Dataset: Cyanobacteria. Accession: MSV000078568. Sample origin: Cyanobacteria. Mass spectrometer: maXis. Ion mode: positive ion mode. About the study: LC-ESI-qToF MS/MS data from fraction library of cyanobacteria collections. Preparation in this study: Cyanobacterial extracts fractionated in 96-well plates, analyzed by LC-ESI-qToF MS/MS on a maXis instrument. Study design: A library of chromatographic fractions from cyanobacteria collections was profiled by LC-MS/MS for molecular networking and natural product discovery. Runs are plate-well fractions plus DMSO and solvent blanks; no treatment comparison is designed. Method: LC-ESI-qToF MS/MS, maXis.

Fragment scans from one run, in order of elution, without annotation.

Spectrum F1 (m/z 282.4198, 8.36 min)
[243.2298,9999], [244.2292,2702], [223.2037,1612], [111.1160,1411], [261.2455,1411], [267.1867,1290], [177.1672,1089], [205.2164,1048], [262.9205,1028], [123.1134,988]

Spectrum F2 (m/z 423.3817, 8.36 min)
[288.9175,9999], [343.1534,5400], [143.0414,5297], [97.9673,5200], [220.9245,5097], [392.3086,5097], [347.0530,5000], [336.2242,4899], [287.1955,4799], [401.9398,4799]

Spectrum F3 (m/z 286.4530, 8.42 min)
[284.2929,9999], [243.2312,4730], [268.2982,4490], [198.0320,3053], [210.1051,3053], [225.9051,2934], [257.1740,2934], [155.0808,2754], [241.9095,2754], [127.1420,2574]

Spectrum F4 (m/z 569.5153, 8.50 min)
[362.9266,9999], [430.9161,7241], [226.9512,5463], [350.9046,4015], [96.8756,3620], [349.2108,3291], [266.1443,3224], [508.8413,3159], [301.1358,3092], [502.3763,3028]

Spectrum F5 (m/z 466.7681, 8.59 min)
[422.3416,9999], [242.2805,9798], [183.0203,9411], [424.1550,9210], [128.9568,9016], [295.9271,9016], [117.0656,8622], [262.9259,8622], [402.0159,8428], [270.3184,8234]

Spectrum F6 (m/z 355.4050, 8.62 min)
[220.9302,9999], [331.2943,8675], [290.9814,4379], [173.1384,4297], [308.1470,4215], [175.2024,4131], [325.2207,4131], [288.9315,3967], [158.9679,3883], [107.9667,3801]

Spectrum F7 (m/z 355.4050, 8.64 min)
[338.3333,9999], [288.9178,8746], [324.1509,6042], [226.9481,5519], [286.3096,5311], [293.9076,5207], [107.0857,5103], [162.9691,4896], [243.2080,4896], [313.2863,4792]

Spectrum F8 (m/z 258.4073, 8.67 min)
[240.2665,9999], [171.9961,5890], [256.3003,5607], [144.8796,5514], [256.2596,5234], [123.1202,4579], [111.0733,4485], [113.0743,4485], [222.1081,4206], [184.9795,4113]

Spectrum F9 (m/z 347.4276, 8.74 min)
[253.1315,9999], [324.9398,9999], [239.1664,9826], [115.0529,8962], [310.8846,8962], [235.1279,8789], [234.9113,8616], [289.1888,8443], [345.2470,7931], [133.0699,7759]

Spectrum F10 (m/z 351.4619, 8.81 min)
[349.1798,9999], [349.2664,8993], [333.2752,5968], [191.1774,4964], [349.2398,4964], [332.0621,4029], [107.0857,3955], [308.1960,3955], [139.1443,3813], [326.2107,3596]

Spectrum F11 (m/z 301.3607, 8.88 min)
[258.2473,9999], [259.2544,4257], [126.1032,3988], [257.2436,3716], [240.1241,3514], [225.1074,3380], [239.2338,3310], [259.2779,3310], [276.2641,3242], [299.1222,3041]

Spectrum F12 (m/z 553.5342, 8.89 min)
[301.2108,9999], [295.1895,2107], [313.2059,1867], [294.2293,1489], [331.2131,1180], [413.8463,983], [302.2119,955], [422.3484,955], [413.3434,885], [303.2313,745]

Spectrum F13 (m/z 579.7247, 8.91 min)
[301.2101,9999], [302.2131,1797], [303.2167,459], [343.2457,444], [578.2200,289], [173.1201,284], [211.1852,274], [257.2442,269], [223.0849,258], [576.3986,258]

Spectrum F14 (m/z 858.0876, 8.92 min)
[301.2107,9999], [302.2133,2108], [188.1403,412], [135.1019,347], [195.1002,325], [330.1393,325], [447.1354,318], [383.0942,303], [622.4500,303], [286.3061,296]

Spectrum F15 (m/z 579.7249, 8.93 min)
[301.2103,9999], [302.2141,1203], [303.2185,253], [577.4039,180], [239.2343,167], [577.3580,163], [577.4678,130], [140.1082,105], [291.1953,105], [578.0624,105]

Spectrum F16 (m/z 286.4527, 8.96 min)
[284.2953,9999], [268.2962,3642], [220.0524,2532], [284.3437,2487], [114.1349,2442], [219.2444,2355], [173.1334,2177], [75.9766,2087], [145.0715,2087], [169.1923,2087]

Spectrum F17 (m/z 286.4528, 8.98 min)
[284.2944,9999], [279.9221,2682], [284.3278,2682], [150.1382,2408], [147.1302,2318], [113.1338,1908], [110.9707,1864], [257.2509,1864], [268.2978,1818], [111.1154,1636]

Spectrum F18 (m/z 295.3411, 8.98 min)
[257.2456,9999], [275.2571,1975], [239.2340,1233], [293.2065,1119], [158.9598,906], [188.1732,729], [183.1334,691], [186.0992,691], [109.1048,579], [123.1138,579]

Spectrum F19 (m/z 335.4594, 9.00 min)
[294.2296,9999], [295.1951,9239], [313.2057,6495], [276.7231,5229], [331.2186,4975], [275.8091,3097], [276.2185,2943], [257.2441,2792], [278.1736,2792], [171.0659,2741]

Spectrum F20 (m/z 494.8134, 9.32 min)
[226.9501,9999], [288.9219,6148], [362.9274,5334], [382.8375,3446], [220.9297,3242], [491.2661,3242], [492.4001,3242], [415.2646,3107], [492.5459,2972], [455.1237,2904]

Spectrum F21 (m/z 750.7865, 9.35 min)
[709.3801,9999], [711.3726,5449], [710.3810,4089], [712.3809,2195], [333.2885,850], [592.1833,832], [411.2560,779], [507.3020,779], [260.0506,726], [324.9431,690]

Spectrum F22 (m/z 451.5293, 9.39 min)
[143.0796,9999], [449.1936,8833], [436.4086,7000], [343.2642,6666], [314.8472,6502], [385.2236,6502]

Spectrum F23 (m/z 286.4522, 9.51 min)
[284.2930,9999], [284.3296,5854], [204.7751,2236], [217.0842,2074], [266.1830,2032], [186.1507,1830], [261.9023,1830], [135.0511,1789], [245.8778,1748], [269.1943,1748]

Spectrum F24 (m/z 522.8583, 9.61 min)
[320.8556,9999], [106.0793,8833], [388.8530,8330], [184.8870,7998], [94.9485,7501], [511.8394,6998], [489.2841,6832], [521.3362,6666], [425.3483,6500], [395.2827,6334]

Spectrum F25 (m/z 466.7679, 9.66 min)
[464.2574,9999], [230.9030,8685], [373.9087,8358], [429.7299,8196], [242.2764,7537], [367.2135,7537], [317.3094,7210], [465.2474,7049], [388.9584,6721], [394.9995,6721]

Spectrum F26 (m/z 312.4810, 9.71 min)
[310.3002,9999], [142.1269,7186], [277.2951,7186], [173.8987,7032], [294.1194,7032], [310.1284,6565], [257.1808,6252], [249.2591,6093], [242.8454,5780], [290.0694,5780]

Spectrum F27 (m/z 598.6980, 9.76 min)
[226.9517,9999], [596.4296,5445], [128.9478,4472], [288.9350,4307], [564.3433,3738], [595.3679,3738], [362.9312,3576], [451.2261,3496], [569.3268,3496], [421.2586,3334]

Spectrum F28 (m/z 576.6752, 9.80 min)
[574.4089,9999], [574.3419,6189], [442.8691,4354], [329.7243,4217], [507.1485,3877], [430.2462,3537], [225.1108,3400], [372.1606,3400], [288.9372,3266], [506.8415,3198]

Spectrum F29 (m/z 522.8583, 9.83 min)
[521.3160,9999], [320.8601,8664], [388.8557,8554], [456.8367,7444], [490.2880,6330], [382.3202,6220], [520.5322,5665], [243.2858,5334], [243.9442,5334], [373.1591,5334]

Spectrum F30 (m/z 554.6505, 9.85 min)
[420.8797,9999], [551.8909,9024], [402.2919,7315], [524.3624,6585], [529.4958,6462], [551.3440,6217], [280.9720,6098], [337.2604,6098], [540.2222,6098], [140.0638,5975]

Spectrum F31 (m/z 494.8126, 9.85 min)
[226.9498,9999], [362.9239,5721], [365.8237,3584], [453.7834,3520], [485.8531,3457], [447.7678,3206], [158.9606,3081], [200.1803,3081], [288.9270,2954], [476.1306,2891]

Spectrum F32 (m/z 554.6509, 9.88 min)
[226.9478,9999], [551.9023,9999], [552.3909,8050], [430.9156,7920], [543.3843,7270], [418.1821,6620], [543.8867,6620], [285.1131,6490], [302.8270,6364], [454.7804,6104]

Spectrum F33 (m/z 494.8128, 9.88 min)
[226.9507,9999], [158.9620,5147], [362.9266,5147], [356.9241,3750], [97.1031,3602], [269.3091,3454], [474.5087,3382], [492.5469,3382], [281.8868,2941], [379.1721,2941]

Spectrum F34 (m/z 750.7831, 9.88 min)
[709.3813,9999], [711.3817,5912], [710.3854,5165], [712.3806,2347], [747.8532,1006], [713.3868,975], [689.1970,869], [391.8293,793], [711.4644,778], [493.2053,747]

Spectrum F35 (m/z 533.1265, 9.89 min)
[531.3638,9999], [530.9211,8154], [521.3597,7383], [226.9450,6920], [454.7889,6920], [117.0918,6768], [451.0075,6615], [451.8065,6305], [262.9182,6000], [379.2806,6000]

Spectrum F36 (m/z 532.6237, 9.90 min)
[530.3816,9999], [529.8762,9620], [226.9491,8985], [453.7921,8735], [136.0800,7593], [221.1343,7593], [530.8109,7342], [530.3434,7091], [521.3731,6835], [400.8208,6707]

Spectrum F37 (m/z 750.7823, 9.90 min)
[709.3799,9999], [711.3789,5219], [710.3828,2800], [712.3864,2429], [693.3442,1506], [747.8532,1124], [226.9516,1024], [713.3922,944], [141.0971,763], [695.3505,562]

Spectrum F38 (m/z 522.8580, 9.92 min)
[388.8464,9999], [320.8564,9503], [389.8529,7002], [406.8101,7002], [387.2695,6875], [253.1951,6374], [392.3962,5999], [184.8895,5878], [476.3172,5878], [210.1171,5751]

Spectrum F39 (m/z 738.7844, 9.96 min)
[302.1255,9999], [304.1261,3313], [303.1288,3132], [430.1250,2068], [346.1412,1606], [736.4891,1587], [339.1922,1205], [305.1273,1185], [330.2410,1185], [539.3433,1164]

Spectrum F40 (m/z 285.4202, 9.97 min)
[229.2150,9999], [155.1779,6513], [149.1286,6436], [265.2499,5757], [139.1117,5604], [215.1988,5456], [191.1768,5000], [187.1667,4923], [167.1407,4318], [201.1837,4318]

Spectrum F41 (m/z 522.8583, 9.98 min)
[521.3281,9999], [284.1729,9421], [331.2617,8849], [270.2697,8655], [185.8823,8077], [369.1268,8077], [179.0770,7883], [388.8649,7883], [483.1070,7883], [494.2084,7883]

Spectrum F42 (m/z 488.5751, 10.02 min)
[486.3638,9999], [477.3446,8891], [485.3486,8096], [485.8136,8096], [386.2405,7145], [235.1435,6983], [216.8354,6507], [351.2011,6507], [352.7933,6350], [383.1497,6032]

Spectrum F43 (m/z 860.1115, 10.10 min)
[441.3327,9999], [442.3350,3679], [443.3366,1402], [226.9557,1199], [229.1801,1016], [566.8893,975], [362.9370,955], [442.3861,955], [391.8918,935], [529.0928,935]

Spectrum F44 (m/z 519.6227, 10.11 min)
[226.9475,9999], [517.3325,5790], [222.2392,4912], [270.3089,4736], [450.8253,4472], [271.3174,4299], [227.9648,4035], [474.8982,3947], [359.0280,3684], [237.1155,3508]

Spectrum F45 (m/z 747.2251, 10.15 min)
[709.3791,9999], [710.3812,3537], [226.9536,1368], [711.3790,1120], [430.9142,888], [583.4189,844], [213.0750,713], [522.5998,684], [302.2866,626], [695.3419,626]

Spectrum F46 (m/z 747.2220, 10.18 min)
[709.3801,9999], [710.3843,4804], [711.3724,2018], [712.3785,1196], [745.5581,1053], [543.3851,1000], [608.8823,1000], [329.2402,982], [158.9656,911], [227.9497,911]

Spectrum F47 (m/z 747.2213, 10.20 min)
[709.3769,9999], [710.3842,2463], [711.3804,1451], [226.9457,1093], [744.8188,1077], [388.8565,962], [220.9298,848], [294.9764,815], [433.2431,799], [672.9426,799]

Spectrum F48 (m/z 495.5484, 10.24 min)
[226.9503,9999], [362.9284,2737], [492.5500,1929], [493.5561,1488], [294.9364,1415], [270.3154,1323], [158.9655,1176], [404.0456,1176], [494.0048,1176], [199.1344,1158]

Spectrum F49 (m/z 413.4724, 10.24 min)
[411.4730,9999], [410.4671,8740], [301.1433,5482], [411.2259,3776], [410.4017,3630], [320.3332,3555], [135.0558,3408], [303.1452,3408], [400.3369,3408], [360.8967,3260]

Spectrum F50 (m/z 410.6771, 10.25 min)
[301.1438,9999], [175.2079,5622], [267.1483,5622], [371.1620,5101], [230.0062,5000], [186.2204,4894], [201.0736,4789], [215.1363,4579], [229.1560,4579], [307.2400,4579]

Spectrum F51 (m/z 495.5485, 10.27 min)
[226.9489,9999], [493.5596,3106], [453.3424,2350], [205.1940,2071], [492.5552,2071], [275.7995,2031], [242.2891,1951], [270.2806,1951], [359.1335,1951], [184.8906,1911]

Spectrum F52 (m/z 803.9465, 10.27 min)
[413.2648,9999], [414.2673,3542], [301.1390,1012], [189.0163,889], [498.8902,876], [362.9193,839], [410.4685,839], [226.9504,803], [221.2583,728], [430.9265,704]

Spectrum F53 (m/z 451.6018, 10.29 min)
[413.2717,9999], [323.1672,5045], [385.2713,4497], [313.1837,4314], [313.8284,3946], [337.8636,3946], [425.2095,3946], [226.9476,3855], [448.7661,3487], [449.2046,3395]

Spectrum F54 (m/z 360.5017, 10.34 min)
[226.9502,9999], [158.9604,7834], [90.9748,2669], [158.9855,1483], [295.1920,1483], [358.2480,1454], [358.3120,1394], [271.1175,1305], [316.0139,1246], [227.9557,1187]

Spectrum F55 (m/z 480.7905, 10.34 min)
[242.2814,9999], [329.1608,8096], [479.2877,8096], [396.2667,7934], [144.0119,7779], [445.2742,7145], [67.9783,6983], [285.2874,6983], [272.9487,6828], [231.0696,6666]

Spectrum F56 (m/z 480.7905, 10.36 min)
[436.9706,9999], [477.2729,9068], [478.5452,8512], [258.2765,7961], [397.2234,7961], [398.2512,7961], [443.3910,7961], [447.1067,7961], [174.9841,7405], [276.9540,7222]

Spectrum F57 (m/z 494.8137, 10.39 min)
[226.9495,9999], [158.9643,8388], [453.7816,7200], [269.3116,5335], [492.5399,4575], [280.8714,4151], [491.8174,4067], [492.6550,3981], [282.3071,3897], [463.7898,3897]

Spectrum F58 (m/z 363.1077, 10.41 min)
[226.9505,9999], [158.9621,6249], [361.1431,1664], [160.9609,1073], [361.1001,1027], [229.0110,871], [360.2245,871], [48.9628,840], [252.8748,824], [361.2334,824]

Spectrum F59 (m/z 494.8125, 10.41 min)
[226.9495,9999], [492.5460,6315], [294.9373,4802], [158.9608,4342], [276.7979,3552], [357.1410,3223], [288.9318,3158], [312.3138,3158], [155.0462,2894], [228.8695,2829]

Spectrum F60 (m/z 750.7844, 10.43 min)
[709.3806,9999], [710.3855,5937], [711.3816,4892], [712.3821,1588], [747.8489,1459], [746.8450,1431], [226.9528,1288], [710.4911,1130], [362.9308,930], [430.9105,930]
